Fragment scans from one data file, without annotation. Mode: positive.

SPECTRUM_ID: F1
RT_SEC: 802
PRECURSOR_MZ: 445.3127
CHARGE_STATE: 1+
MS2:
445.3189 : 100%
445.3156 : 39%
445.3123 : 33%
403.0191 : 5%

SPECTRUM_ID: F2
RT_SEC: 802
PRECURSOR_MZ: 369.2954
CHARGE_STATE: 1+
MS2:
369.2939 : 100%
369.3000 : 100%
369.2970 : 37%
271.3203 : 22%
270.3269 : 12%

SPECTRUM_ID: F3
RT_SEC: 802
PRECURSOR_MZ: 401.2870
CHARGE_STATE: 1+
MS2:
401.2888 : 100%
401.2920 : 55%
401.2857 : 25%
302.1790 : 4%
199.0774 : 3%
301.1909 : 3%
300.1660 : 3%
300.0647 : 1%

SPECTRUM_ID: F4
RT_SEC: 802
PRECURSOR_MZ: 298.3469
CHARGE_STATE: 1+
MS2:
298.3481 : 100%
298.3509 : 60%
186.2238 : 7%
100.1135 : 6%
120.0819 : 5%
252.2371 : 4%
186.2173 : 3%
186.2259 : 1%
200.2430 : 1%

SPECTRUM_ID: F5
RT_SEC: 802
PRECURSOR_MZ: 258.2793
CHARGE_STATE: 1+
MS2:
258.2812 : 100%
240.2704 : 10%

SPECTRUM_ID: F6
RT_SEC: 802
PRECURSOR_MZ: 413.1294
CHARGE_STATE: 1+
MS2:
413.1288 : 100%
413.1320 : 87%
413.1352 : 28%
413.1256 : 24%
107.9685 : 19%
114.0282 : 15%
118.9727 : 11%
129.0203 : 9%
243.9439 : 8%
144.0394 : 8%
216.9440 : 7%
269.8542 : 7%
340.8475 : 7%
233.0625 : 6%

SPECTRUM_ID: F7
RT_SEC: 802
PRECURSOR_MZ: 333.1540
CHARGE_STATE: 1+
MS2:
333.1543 : 100%
333.1571 : 43%
250.0658 : 12%
96.9248 : 6%
196.9848 : 5%
131.1254 : 1%

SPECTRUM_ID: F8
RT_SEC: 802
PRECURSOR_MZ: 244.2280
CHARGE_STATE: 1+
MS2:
244.2278 : 100%
244.2303 : 88%
132.0844 : 62%
172.1136 : 59%
199.0729 : 57%
144.0869 : 48%
158.0959 : 44%
146.0988 : 43%
198.2288 : 42%
148.1133 : 41%
144.0831 : 37%
158.0979 : 32%
159.1089 : 32%
114.1278 : 16%

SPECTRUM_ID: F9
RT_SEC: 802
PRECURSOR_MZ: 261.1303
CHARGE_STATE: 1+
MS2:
261.1335 : 100%
261.1309 : 81%
120.0040 : 9%

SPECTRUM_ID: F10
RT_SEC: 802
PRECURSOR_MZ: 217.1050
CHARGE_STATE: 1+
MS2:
217.1069 : 100%
217.1093 : 87%
217.1046 : 55%
217.1023 : 25%
216.1371 : 6%

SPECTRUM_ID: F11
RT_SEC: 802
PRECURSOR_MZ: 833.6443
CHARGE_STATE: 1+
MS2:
833.6516 : 100%
833.6562 : 97%
833.6471 : 73%
699.4777 : 57%
173.0852 : 51%
833.6334 : 49%
831.6407 : 48%
171.1509 : 44%
560.5206 : 44%
717.5604 : 42%
699.4694 : 41%
118.9779 : 40%
764.5303 : 35%
633.4773 : 27%

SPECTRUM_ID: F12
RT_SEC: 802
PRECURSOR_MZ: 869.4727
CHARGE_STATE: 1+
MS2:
869.4807 : 100%
867.4549 : 26%
642.2376 : 22%

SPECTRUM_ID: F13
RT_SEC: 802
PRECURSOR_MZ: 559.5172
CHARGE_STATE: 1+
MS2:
559.5183 : 100%
559.5221 : 76%
559.5146 : 45%
559.5109 : 28%
557.5016 : 4%

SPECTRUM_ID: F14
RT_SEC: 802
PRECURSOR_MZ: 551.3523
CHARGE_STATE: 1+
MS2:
551.3547 : 100%
551.3584 : 48%
551.3473 : 21%
184.9816 : 12%
468.3249 : 9%
549.3602 : 6%

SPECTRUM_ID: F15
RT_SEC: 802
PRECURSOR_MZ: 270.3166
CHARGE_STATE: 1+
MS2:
270.3191 : 100%
270.3165 : 46%
186.2238 : 2%
186.2216 : 1%

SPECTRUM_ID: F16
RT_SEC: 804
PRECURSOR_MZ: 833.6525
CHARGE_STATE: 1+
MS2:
833.6516 : 100%
833.6425 : 52%
173.0811 : 24%
309.2661 : 14%
229.1420 : 11%
659.4924 : 11%
793.4803 : 9%
787.6241 : 8%
621.4438 : 8%
831.6042 : 8%
562.3777 : 2%

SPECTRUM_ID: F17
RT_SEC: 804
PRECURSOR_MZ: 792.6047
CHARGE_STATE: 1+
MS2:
130.1608 : 100%
792.6036 : 16%
131.1652 : 13%
128.1458 : 12%
790.6251 : 7%
252.2321 : 6%
131.1615 : 6%
132.1588 : 6%
226.9513 : 5%
132.1697 : 5%
167.1433 : 4%
129.1065 : 4%
493.3869 : 4%
790.5406 : 2%

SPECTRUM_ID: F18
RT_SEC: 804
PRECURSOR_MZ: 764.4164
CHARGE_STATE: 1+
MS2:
723.3927 : 100%
723.4055 : 87%
724.3961 : 76%
102.1285 : 45%
764.4210 : 42%
725.4045 : 40%
726.4008 : 36%
723.4310 : 28%
725.4130 : 27%
100.1151 : 26%
726.6350 : 22%
698.6129 : 20%
102.0934 : 20%
101.0708 : 19%

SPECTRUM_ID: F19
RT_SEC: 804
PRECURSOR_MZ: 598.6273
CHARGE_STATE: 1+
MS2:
598.6314 : 100%
598.6778 : 6%

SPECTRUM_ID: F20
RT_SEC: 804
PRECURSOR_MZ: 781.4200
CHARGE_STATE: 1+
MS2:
781.4275 : 100%
779.4144 : 17%
779.4938 : 12%
111.0426 : 11%
156.0797 : 10%
630.3946 : 4%

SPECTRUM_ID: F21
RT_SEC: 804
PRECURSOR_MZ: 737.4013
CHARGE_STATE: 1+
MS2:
737.4093 : 100%
737.4050 : 46%
737.4007 : 26%
737.3964 : 14%
186.0858 : 13%
111.0426 : 11%
172.0742 : 10%
421.2334 : 9%
112.0507 : 9%
126.0667 : 9%
156.0797 : 7%
199.0974 : 7%
603.3033 : 7%
601.2092 : 5%

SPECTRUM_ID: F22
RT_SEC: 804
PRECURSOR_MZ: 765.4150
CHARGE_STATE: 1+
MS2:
765.4263 : 100%
765.4131 : 88%
765.4219 : 79%
765.4088 : 40%
765.4175 : 36%
609.3307 : 12%
581.3057 : 9%
171.0682 : 7%
112.0474 : 6%
142.0624 : 3%
682.3232 : 3%
763.4164 : 3%
760.4633 : 2%
763.5212 : 1%

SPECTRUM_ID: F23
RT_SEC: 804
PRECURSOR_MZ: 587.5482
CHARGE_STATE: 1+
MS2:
587.5518 : 100%
130.1608 : 46%
587.5479 : 40%
587.5441 : 38%
587.5556 : 26%
587.5403 : 13%
122.1095 : 11%
125.1174 : 10%
355.2811 : 9%

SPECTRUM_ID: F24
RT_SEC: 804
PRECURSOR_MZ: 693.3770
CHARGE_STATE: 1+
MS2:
693.3807 : 100%
693.3724 : 29%
693.3766 : 29%
693.3849 : 20%
155.0843 : 14%
112.0541 : 13%
675.1350 : 12%
156.0738 : 11%
156.0777 : 9%
171.0000 : 8%
126.0667 : 7%
498.2851 : 7%
645.3973 : 7%
691.3724 : 7%

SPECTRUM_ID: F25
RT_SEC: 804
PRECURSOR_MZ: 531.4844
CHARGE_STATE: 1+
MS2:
531.4923 : 100%
531.4814 : 35%
212.1849 : 7%
198.1509 : 7%
529.7305 : 2%

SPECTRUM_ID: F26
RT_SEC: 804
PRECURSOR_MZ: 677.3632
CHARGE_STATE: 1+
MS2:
677.3705 : 100%
609.3424 : 52%
677.3624 : 49%
155.0705 : 11%
610.3492 : 11%
617.3301 : 10%
171.0662 : 9%
162.0244 : 9%
252.2346 : 7%
610.3220 : 7%
144.0679 : 7%
673.3255 : 6%
675.3650 : 5%
675.4307 : 4%

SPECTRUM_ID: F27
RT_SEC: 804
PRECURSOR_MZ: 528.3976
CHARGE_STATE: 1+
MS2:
130.1608 : 100%
130.1590 : 45%
130.1626 : 29%
131.1652 : 27%
130.1644 : 14%
131.1597 : 8%
509.3980 : 8%
131.1633 : 7%
129.1496 : 7%
526.3787 : 7%
400.3619 : 6%
129.1370 : 4%
130.1194 : 2%

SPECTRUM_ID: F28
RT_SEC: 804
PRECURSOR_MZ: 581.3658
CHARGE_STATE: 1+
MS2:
581.3704 : 100%
581.3666 : 71%
581.3628 : 47%
581.3742 : 28%
240.1651 : 8%
450.3954 : 7%
579.4060 : 7%
107.0869 : 6%
101.0597 : 6%
463.2671 : 5%
344.2314 : 5%
526.2446 : 4%
565.3159 : 4%
411.2135 : 4%

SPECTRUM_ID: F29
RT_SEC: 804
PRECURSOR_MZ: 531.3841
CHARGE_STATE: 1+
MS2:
515.3573 : 100%
531.3903 : 81%
515.3645 : 70%
531.3867 : 58%
515.3609 : 30%
403.2381 : 27%
531.3830 : 22%
430.2784 : 21%
471.3426 : 21%
465.2214 : 21%
403.2349 : 18%
233.1928 : 17%
531.3793 : 15%
121.0693 : 14%

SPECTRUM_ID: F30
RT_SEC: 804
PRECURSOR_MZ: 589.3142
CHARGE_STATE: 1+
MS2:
589.3151 : 100%
589.3189 : 29%
589.3113 : 26%
589.3228 : 25%
171.0620 : 12%
127.0373 : 10%
127.0551 : 9%
231.0645 : 9%
313.0683 : 9%
109.0319 : 8%
112.0490 : 7%
96.0214 : 7%
171.0682 : 6%
227.1346 : 6%

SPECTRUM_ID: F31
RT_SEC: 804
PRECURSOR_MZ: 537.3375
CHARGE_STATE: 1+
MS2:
537.3409 : 100%
537.3446 : 44%
142.0643 : 6%
156.0797 : 5%
237.1404 : 4%
417.2245 : 4%
105.0671 : 4%
186.0901 : 3%
221.0810 : 3%
412.2139 : 2%
535.3830 : 2%
455.2411 : 2%
535.3903 : 1%

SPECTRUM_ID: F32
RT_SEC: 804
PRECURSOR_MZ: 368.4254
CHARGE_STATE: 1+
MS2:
368.4259 : 100%
368.4290 : 97%
368.4229 : 15%
198.1887 : 4%

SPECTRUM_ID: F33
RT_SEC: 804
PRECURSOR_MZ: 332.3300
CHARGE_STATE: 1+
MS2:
332.3327 : 100%
119.0900 : 21%
240.2680 : 8%
119.0882 : 8%

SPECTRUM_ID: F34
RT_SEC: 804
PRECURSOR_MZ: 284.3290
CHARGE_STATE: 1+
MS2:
284.3340 : 100%
284.3313 : 50%
284.3393 : 34%
284.3367 : 18%
284.2967 : 4%
284.2994 : 4%
284.7045 : 3%

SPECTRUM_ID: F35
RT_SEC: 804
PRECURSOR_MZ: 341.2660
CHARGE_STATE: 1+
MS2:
341.2707 : 100%
341.2677 : 98%
135.1164 : 21%
341.2619 : 19%

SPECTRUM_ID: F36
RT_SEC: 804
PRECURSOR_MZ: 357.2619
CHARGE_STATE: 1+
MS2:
357.2616 : 100%
357.2646 : 74%
357.2587 : 33%
120.0836 : 8%
109.0302 : 6%
317.2089 : 6%

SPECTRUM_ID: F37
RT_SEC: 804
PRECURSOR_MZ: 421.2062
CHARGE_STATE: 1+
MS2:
421.2074 : 100%
421.2042 : 53%
421.2107 : 14%
165.0760 : 6%
347.1695 : 6%
347.1666 : 5%
377.1888 : 5%
147.9998 : 4%
132.9885 : 4%
352.9319 : 4%
269.1020 : 4%
337.9421 : 2%

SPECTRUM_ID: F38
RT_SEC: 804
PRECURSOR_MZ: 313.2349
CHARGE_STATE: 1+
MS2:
313.2361 : 100%
313.2389 : 94%
313.2333 : 19%
221.0951 : 6%
109.1012 : 6%
128.1476 : 5%
161.1326 : 4%
250.2208 : 3%

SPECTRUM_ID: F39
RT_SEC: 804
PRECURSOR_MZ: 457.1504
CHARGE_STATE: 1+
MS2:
457.1548 : 100%
457.1515 : 55%
128.1440 : 29%
168.0025 : 21%
341.0109 : 18%
320.9547 : 17%
218.0697 : 14%
248.9276 : 12%
416.8663 : 11%
352.9052 : 11%
318.8998 : 10%
258.1949 : 7%
451.1940 : 7%
455.1770 : 6%

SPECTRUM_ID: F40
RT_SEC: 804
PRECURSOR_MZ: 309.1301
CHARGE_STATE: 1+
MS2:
309.1327 : 100%
309.1355 : 25%
309.1299 : 23%
309.1383 : 22%

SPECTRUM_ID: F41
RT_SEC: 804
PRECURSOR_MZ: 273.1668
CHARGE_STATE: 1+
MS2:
273.1716 : 100%
273.1690 : 92%
272.1591 : 20%
273.1638 : 14%
273.1350 : 4%
272.6964 : 3%

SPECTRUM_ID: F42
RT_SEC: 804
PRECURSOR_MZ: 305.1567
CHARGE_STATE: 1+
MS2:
305.1585 : 100%
305.1530 : 20%
305.1558 : 18%
289.1291 : 12%
303.1880 : 12%

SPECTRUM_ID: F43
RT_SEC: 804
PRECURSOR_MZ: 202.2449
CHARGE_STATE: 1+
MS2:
202.2449 : 100%
117.1475 : 48%
116.1456 : 46%
118.1537 : 7%

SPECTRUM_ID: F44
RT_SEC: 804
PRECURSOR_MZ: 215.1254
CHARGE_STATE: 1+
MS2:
215.1277 : 100%
215.1253 : 51%
116.0384 : 20%
130.0671 : 19%

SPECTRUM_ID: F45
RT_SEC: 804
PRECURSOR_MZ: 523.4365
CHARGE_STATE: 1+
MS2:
523.4317 : 100%
523.4425 : 56%
213.1989 : 28%
482.2809 : 26%
399.1265 : 16%

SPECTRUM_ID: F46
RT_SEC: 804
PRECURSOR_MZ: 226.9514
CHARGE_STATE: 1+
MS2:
117.0466 : 100%

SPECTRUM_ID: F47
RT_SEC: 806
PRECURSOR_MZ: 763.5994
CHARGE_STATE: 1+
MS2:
102.1285 : 100%
723.3970 : 66%
763.6042 : 57%
101.0708 : 37%
103.1339 : 21%
723.4055 : 20%
761.5968 : 14%
100.1135 : 13%
178.1066 : 13%
726.4008 : 13%
761.5576 : 12%
725.3661 : 11%
103.1002 : 10%
605.4750 : 10%

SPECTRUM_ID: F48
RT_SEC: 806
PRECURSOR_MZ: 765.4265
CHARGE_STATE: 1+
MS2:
723.3970 : 100%
725.3917 : 66%
102.0934 : 34%
724.4046 : 30%
723.4097 : 21%
725.4087 : 17%
726.3922 : 11%
606.4398 : 11%
763.5911 : 10%
169.0877 : 9%
578.3756 : 8%
717.5519 : 8%
369.3091 : 8%
614.5690 : 8%

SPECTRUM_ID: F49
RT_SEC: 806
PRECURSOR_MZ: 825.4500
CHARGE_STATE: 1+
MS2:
825.4590 : 100%
825.4500 : 35%
825.4545 : 24%
176.0836 : 13%
105.0703 : 11%
213.1090 : 9%
763.5125 : 8%
112.0507 : 8%
214.1160 : 8%
823.3809 : 8%
823.5396 : 6%
823.5169 : 6%
692.0374 : 5%
823.4489 : 5%

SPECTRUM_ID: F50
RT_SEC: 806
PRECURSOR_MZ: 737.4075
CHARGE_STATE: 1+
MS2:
737.4050 : 100%
737.4007 : 47%
737.4136 : 45%
737.4179 : 32%
170.0879 : 21%
156.0797 : 19%
155.0685 : 19%
651.2719 : 15%
113.0583 : 15%
141.0528 : 15%
98.0341 : 14%
613.2612 : 14%
609.2410 : 13%
112.0524 : 12%

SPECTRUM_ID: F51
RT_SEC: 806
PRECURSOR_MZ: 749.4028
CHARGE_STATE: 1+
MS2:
749.4131 : 100%
749.4088 : 80%
749.4002 : 21%
749.4045 : 19%
581.3323 : 9%
747.3770 : 7%
716.3587 : 7%
747.3554 : 7%
288.1599 : 7%
625.3262 : 6%
679.1773 : 6%
603.4198 : 4%
747.3251 : 4%
613.1478 : 1%

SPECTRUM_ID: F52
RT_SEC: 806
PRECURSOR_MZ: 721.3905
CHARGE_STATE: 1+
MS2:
721.4007 : 100%
721.3879 : 54%
719.3691 : 12%
111.0426 : 9%
653.2212 : 8%
585.2557 : 7%
719.4920 : 7%
718.1447 : 7%
654.2394 : 6%
719.4454 : 5%
451.2208 : 5%
555.2764 : 5%
135.0374 : 4%
585.2098 : 3%

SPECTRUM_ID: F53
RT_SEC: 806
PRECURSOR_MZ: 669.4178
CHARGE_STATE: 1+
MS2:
669.4152 : 100%
669.4193 : 97%
669.4233 : 39%
669.4274 : 33%
245.1746 : 32%
173.1185 : 30%
173.1206 : 27%
101.0613 : 27%
245.1771 : 21%
317.2342 : 21%
101.0597 : 18%
101.0629 : 18%
101.0708 : 18%
173.1164 : 18%

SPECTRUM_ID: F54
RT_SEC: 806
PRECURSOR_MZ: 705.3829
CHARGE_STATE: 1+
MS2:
705.3789 : 100%
705.3873 : 61%
705.3915 : 46%
705.3747 : 24%
705.3831 : 20%
116.9902 : 9%
172.9854 : 8%
521.1240 : 7%
703.3616 : 5%
641.3129 : 5%
522.2465 : 5%
703.3574 : 5%
639.3175 : 4%
703.4286 : 1%

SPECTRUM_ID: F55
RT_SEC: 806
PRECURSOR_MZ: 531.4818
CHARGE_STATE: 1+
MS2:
531.4850 : 100%
531.4886 : 70%
531.4777 : 30%
531.4814 : 25%
345.2466 : 18%
134.0970 : 16%
371.1700 : 8%

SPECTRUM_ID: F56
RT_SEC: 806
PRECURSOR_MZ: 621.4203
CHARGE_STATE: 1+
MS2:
621.4281 : 100%
621.4202 : 42%
303.2347 : 14%
619.4482 : 12%
322.2498 : 12%
603.4120 : 10%
368.2166 : 7%
605.4128 : 7%
484.2263 : 5%

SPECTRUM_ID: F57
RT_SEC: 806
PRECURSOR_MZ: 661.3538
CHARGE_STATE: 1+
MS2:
661.3604 : 100%
140.0841 : 9%
534.0930 : 8%
535.2331 : 8%
625.2748 : 7%
199.0595 : 5%
452.1982 : 5%
156.0777 : 5%
375.2516 : 4%
586.0933 : 4%
149.0726 : 4%
520.1865 : 2%

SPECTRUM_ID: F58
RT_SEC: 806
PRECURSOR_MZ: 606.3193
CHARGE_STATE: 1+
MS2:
177.1273 : 100%
112.0490 : 54%
96.9917 : 41%
591.4153 : 41%
604.3168 : 40%
177.1315 : 35%
590.4319 : 28%
263.1727 : 26%
121.0640 : 23%
604.3907 : 20%
594.5092 : 15%
569.3999 : 15%

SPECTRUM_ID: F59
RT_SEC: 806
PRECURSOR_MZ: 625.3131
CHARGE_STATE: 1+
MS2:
625.3144 : 100%
625.3104 : 37%
625.3184 : 25%
625.3223 : 18%
623.3283 : 8%
611.3569 : 6%
589.1962 : 5%
605.9067 : 5%

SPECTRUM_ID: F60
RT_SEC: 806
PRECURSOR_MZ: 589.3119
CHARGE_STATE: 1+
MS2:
589.3113 : 100%
589.3151 : 74%
589.3036 : 58%
589.3189 : 34%
103.0777 : 23%
422.3401 : 21%
522.0515 : 20%
207.1055 : 20%
525.1287 : 19%
112.0524 : 17%
521.3188 : 15%
98.0372 : 15%
514.0487 : 14%
575.3317 : 13%

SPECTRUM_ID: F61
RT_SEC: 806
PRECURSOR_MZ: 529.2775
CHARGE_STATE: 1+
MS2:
529.2759 : 100%
527.2456 : 20%
377.1581 : 20%
327.0561 : 15%
233.9149 : 9%

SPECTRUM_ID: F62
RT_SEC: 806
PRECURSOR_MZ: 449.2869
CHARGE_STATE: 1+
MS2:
449.2894 : 100%
449.2928 : 42%
449.2827 : 21%
156.0777 : 7%
134.0988 : 6%
96.0539 : 6%
98.0623 : 3%
405.1602 : 3%
196.1185 : 3%
98.0341 : 1%
145.0540 : 1%
98.0357 : 1%

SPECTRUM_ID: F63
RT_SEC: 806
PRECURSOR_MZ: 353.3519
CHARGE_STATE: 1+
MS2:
353.3536 : 100%
353.3565 : 57%
353.3506 : 32%
115.0870 : 24%
353.3476 : 19%
224.2407 : 18%
95.0853 : 15%
101.9625 : 4%

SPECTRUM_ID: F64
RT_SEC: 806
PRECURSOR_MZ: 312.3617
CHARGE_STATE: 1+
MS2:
312.3641 : 100%
312.3669 : 66%
312.3697 : 32%
312.3613 : 23%
312.3278 : 9%
312.3250 : 4%

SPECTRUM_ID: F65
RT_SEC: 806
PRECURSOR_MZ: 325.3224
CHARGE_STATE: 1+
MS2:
325.3236 : 100%
325.3208 : 30%
241.2291 : 16%
266.2451 : 16%
115.0887 : 10%
282.3178 : 8%

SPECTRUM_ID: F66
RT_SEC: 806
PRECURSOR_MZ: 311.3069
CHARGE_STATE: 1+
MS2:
311.3093 : 100%
268.3041 : 48%
294.2814 : 46%
95.0868 : 45%
142.9415 : 43%
225.2025 : 43%
114.1278 : 43%
311.3065 : 40%
142.9396 : 37%
123.1192 : 30%
213.1966 : 29%
268.3067 : 29%
311.3037 : 27%
268.2990 : 26%

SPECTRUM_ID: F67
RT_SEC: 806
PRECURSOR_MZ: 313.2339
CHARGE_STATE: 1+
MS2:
313.2361 : 100%
313.2333 : 38%
313.2305 : 28%
97.0711 : 11%
185.1213 : 9%
95.0868 : 8%
187.1176 : 8%
105.0735 : 4%

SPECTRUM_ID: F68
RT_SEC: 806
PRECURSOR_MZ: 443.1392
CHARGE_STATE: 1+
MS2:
443.1407 : 100%
443.1373 : 54%
443.1440 : 38%
443.1340 : 37%
128.0457 : 11%
114.0316 : 10%
144.0432 : 9%
158.9674 : 8%
232.8985 : 8%
120.9875 : 8%
107.9685 : 8%
123.9412 : 7%
413.1256 : 7%
170.9649 : 7%

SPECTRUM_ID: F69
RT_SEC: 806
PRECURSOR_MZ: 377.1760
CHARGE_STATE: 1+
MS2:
377.1796 : 100%
377.1765 : 23%
377.1734 : 21%
142.0606 : 10%
241.0058 : 9%
116.0554 : 9%
331.1354 : 8%
271.0887 : 7%
116.0537 : 6%
335.0346 : 6%
184.8913 : 6%
348.1507 : 5%

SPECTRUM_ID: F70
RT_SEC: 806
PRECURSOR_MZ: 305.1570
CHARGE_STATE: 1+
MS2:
305.1585 : 100%
305.1613 : 69%
305.1558 : 37%
218.0510 : 7%
148.0383 : 3%
167.7915 : 1%

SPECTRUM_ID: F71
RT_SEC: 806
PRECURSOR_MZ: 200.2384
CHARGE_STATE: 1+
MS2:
200.2407 : 100%
200.2385 : 61%
116.1456 : 6%
116.1439 : 4%

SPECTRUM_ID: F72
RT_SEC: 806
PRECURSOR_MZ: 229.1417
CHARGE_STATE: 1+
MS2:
229.1420 : 100%
229.1444 : 36%
229.1396 : 24%
229.1085 : 4%

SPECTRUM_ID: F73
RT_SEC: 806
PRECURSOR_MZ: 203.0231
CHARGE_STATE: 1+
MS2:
190.0058 : 100%
98.0607 : 61%
180.0097 : 24%
190.0080 : 22%
190.0037 : 21%
103.9620 : 18%
180.0119 : 11%
192.0042 : 4%
98.0310 : 3%

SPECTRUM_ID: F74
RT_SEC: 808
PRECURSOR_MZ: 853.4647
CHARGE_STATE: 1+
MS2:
853.4744 : 100%
609.3463 : 7%
851.4581 : 5%
851.4120 : 5%
345.8605 : 5%
716.4010 : 3%
549.4084 : 2%

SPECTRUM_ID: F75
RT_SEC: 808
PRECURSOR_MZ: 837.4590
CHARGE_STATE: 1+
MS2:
837.4612 : 100%
837.4567 : 66%
837.4658 : 34%
837.4704 : 34%
837.4521 : 19%
473.1627 : 13%
655.1006 : 10%
549.3195 : 10%
835.4457 : 9%
557.0801 : 9%
835.4594 : 8%
470.8144 : 8%
614.2752 : 7%
835.5234 : 7%

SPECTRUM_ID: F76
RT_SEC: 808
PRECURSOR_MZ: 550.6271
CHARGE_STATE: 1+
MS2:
550.6314 : 100%
550.1161 : 2%
551.1135 : 1%

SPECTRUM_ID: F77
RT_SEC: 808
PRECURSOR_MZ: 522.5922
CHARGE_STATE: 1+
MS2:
522.6005 : 100%
522.5969 : 48%
522.6041 : 45%
522.5933 : 29%
521.8602 : 3%
522.6511 : 1%

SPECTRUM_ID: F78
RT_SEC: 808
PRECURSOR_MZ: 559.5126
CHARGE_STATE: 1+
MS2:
559.5146 : 100%
557.4868 : 11%
102.1301 : 10%

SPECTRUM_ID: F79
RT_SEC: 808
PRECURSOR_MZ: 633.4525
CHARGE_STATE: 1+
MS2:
633.4574 : 100%
633.4494 : 46%
633.4614 : 35%
633.4534 : 32%
109.1045 : 18%
497.4036 : 17%
631.4504 : 16%
200.2385 : 15%
615.3096 : 14%
631.3512 : 14%
631.4425 : 14%
229.1444 : 14%
483.3713 : 12%
631.4783 : 12%

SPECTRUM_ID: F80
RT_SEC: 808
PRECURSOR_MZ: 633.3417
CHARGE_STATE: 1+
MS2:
633.3460 : 100%
633.3381 : 88%
633.3500 : 60%
633.3341 : 39%
633.3420 : 31%
259.1175 : 11%
111.0410 : 10%
142.0606 : 10%
530.2762 : 8%
631.4346 : 8%
443.2172 : 8%
199.0974 : 7%
631.3194 : 7%
631.4107 : 7%

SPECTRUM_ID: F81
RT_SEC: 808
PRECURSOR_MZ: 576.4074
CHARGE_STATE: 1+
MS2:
576.4087 : 100%
576.4125 : 68%
147.0823 : 54%
121.0675 : 49%
133.0870 : 46%
163.1145 : 44%
506.2571 : 36%
193.0369 : 35%
255.1593 : 34%
447.2618 : 33%
559.3800 : 31%
561.3814 : 25%
121.0658 : 24%
559.3912 : 22%

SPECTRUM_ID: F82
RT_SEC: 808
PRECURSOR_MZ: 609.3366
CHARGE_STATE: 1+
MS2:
609.3424 : 100%
609.3385 : 33%
173.0915 : 1%

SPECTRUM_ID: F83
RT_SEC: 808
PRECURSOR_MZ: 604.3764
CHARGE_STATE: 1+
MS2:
263.1676 : 100%
177.1294 : 87%
121.0675 : 50%
163.0802 : 23%
531.2992 : 22%
207.1055 : 21%
475.2377 : 17%
531.2883 : 17%
178.1361 : 16%
602.3954 : 16%
264.1734 : 15%
220.1351 : 13%
179.1394 : 11%
476.2407 : 10%

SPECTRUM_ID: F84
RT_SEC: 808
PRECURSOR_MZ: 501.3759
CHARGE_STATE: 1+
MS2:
501.3729 : 100%
102.1285 : 90%
102.0902 : 44%
501.3800 : 24%
177.8368 : 14%
459.4180 : 5%

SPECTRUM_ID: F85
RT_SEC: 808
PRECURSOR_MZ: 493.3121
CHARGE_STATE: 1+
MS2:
493.3167 : 100%
493.3132 : 56%
493.3097 : 16%
113.0566 : 5%
141.0547 : 5%
416.2341 : 5%
97.0648 : 5%
142.0624 : 4%
97.0259 : 4%
424.1411 : 4%
418.2257 : 3%
111.0426 : 3%
171.0620 : 3%
491.3567 : 3%

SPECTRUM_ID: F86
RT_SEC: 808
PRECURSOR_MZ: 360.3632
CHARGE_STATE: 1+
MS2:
360.3658 : 100%
360.3628 : 42%
360.3598 : 34%
119.0848 : 13%
268.3067 : 13%
268.3015 : 10%

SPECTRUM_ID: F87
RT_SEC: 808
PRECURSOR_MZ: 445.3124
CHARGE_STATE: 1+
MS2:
445.3156 : 100%
445.3189 : 35%
445.3123 : 33%
219.1819 : 4%
359.1578 : 3%
403.2095 : 3%
345.1878 : 3%
376.1797 : 2%
377.2563 : 2%

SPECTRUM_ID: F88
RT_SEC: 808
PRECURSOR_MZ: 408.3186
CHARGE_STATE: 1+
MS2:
408.3217 : 100%
211.1802 : 14%
408.3185 : 13%
109.1028 : 9%
211.1825 : 8%
377.2287 : 8%
273.1115 : 7%
198.1509 : 7%
135.1035 : 7%
199.1554 : 7%
278.2119 : 7%
124.0767 : 6%
232.0913 : 6%
197.1711 : 5%

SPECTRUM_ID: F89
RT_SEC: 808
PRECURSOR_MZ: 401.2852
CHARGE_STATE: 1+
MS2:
401.2888 : 100%
401.2857 : 62%
275.1261 : 6%
230.1382 : 6%
199.0729 : 5%
172.1012 : 4%
299.1648 : 3%
200.0753 : 3%
244.1068 : 3%
315.1913 : 2%
284.0916 : 1%
286.2023 : 1%

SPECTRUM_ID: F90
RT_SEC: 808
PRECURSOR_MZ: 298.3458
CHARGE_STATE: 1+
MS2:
298.3481 : 100%
186.2259 : 7%
97.1022 : 6%
254.2867 : 6%
254.2842 : 5%
255.2881 : 5%
282.2487 : 5%
214.2570 : 5%

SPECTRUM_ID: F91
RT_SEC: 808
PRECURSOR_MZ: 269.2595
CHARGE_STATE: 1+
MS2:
186.2238 : 100%
186.2216 : 93%
102.1285 : 75%
186.2259 : 65%
186.2302 : 36%
100.1119 : 30%
269.2601 : 29%
186.2281 : 22%
102.1301 : 18%
186.2151 : 16%
98.0998 : 15%
100.1135 : 15%
100.1151 : 14%
184.2086 : 14%

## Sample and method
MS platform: timsTOF fleX
Run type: blank
Method: timsTOF fleX
Data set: TIMSCONVERT Raw Data LC-TIMS-MS/MS MALDI-TIMS-qTOF-DD MAALDI-TIMS-qTOF-IMS
